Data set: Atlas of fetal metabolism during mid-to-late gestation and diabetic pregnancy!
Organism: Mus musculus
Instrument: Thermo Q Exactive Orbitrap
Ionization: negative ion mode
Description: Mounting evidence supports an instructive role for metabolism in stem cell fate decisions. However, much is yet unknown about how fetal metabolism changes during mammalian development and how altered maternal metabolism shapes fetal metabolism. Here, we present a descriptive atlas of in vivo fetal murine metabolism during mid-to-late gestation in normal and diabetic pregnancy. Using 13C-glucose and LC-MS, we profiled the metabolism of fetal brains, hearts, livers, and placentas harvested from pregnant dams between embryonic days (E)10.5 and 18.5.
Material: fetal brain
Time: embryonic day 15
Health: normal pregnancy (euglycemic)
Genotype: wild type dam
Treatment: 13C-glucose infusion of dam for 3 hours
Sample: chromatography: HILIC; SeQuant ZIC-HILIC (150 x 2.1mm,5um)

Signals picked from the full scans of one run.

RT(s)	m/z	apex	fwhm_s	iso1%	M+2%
239	183.0296	4.2e4	25	-	-
239	99.0069	4.0e4	45	-	-
239	111.0070	3.7e4	93	-	-
239	204.0621	3.4e4	19	-	-
239	258.0775	2.7e4	22	-	-
239	249.1481	2.3e4	295	-	-
239	301.1386	2.1e4	38	-	-
243	89.0178	1.8e5	22	-	-
243	350.1072	9.6e4	41	16	-
243	338.0350	7.1e4	29	-	-
243	279.0664	3.6e4	19	-	-
243	434.1390	3.3e4	16	-	-
243	327.0216	3.3e4	22	-	-
243	341.0775	2.7e4	22	-	-
243	330.1286	2.6e4	29	-	-
243	292.1386	2.6e4	96	-	-
243	198.0223	2.3e4	32	-	-
243	234.0966	2.0e4	19	-	-
243	306.0749	1.4e4	22	-	-
246	188.0501	1.6e5	26	-	-
246	408.1387	1.6e5	26	28	-
246	91.0524	1.1e5	16	-	-
246	433.0708	1.1e5	29	26	-
246	296.0982	9.8e4	42	-	-
246	182.9372	8.8e4	29	-	-
246	91.0067	6.5e4	36	-	-
246	328.0432	6.2e4	35	-	-
246	425.1176	5.6e4	22	-	-
246	454.1471	4.4e4	22	-	-
246	133.0295	3.5e4	29	-	-
246	164.0941	3.3e4	29	-	-
246	201.0558	3.3e4	22	-	-
246	440.0952	2.8e4	16	-	-
246	210.0788	2.6e4	270	-	-
246	166.9555	2.6e4	150	-	-
246	375.1573	2.5e4	22	-	-
246	164.0335	2.3e4	48	-	-
246	124.0055	2.2e4	54	-	-
246	260.1278	2.0e4	163	-	-
246	261.1481	1.8e4	147	-	-
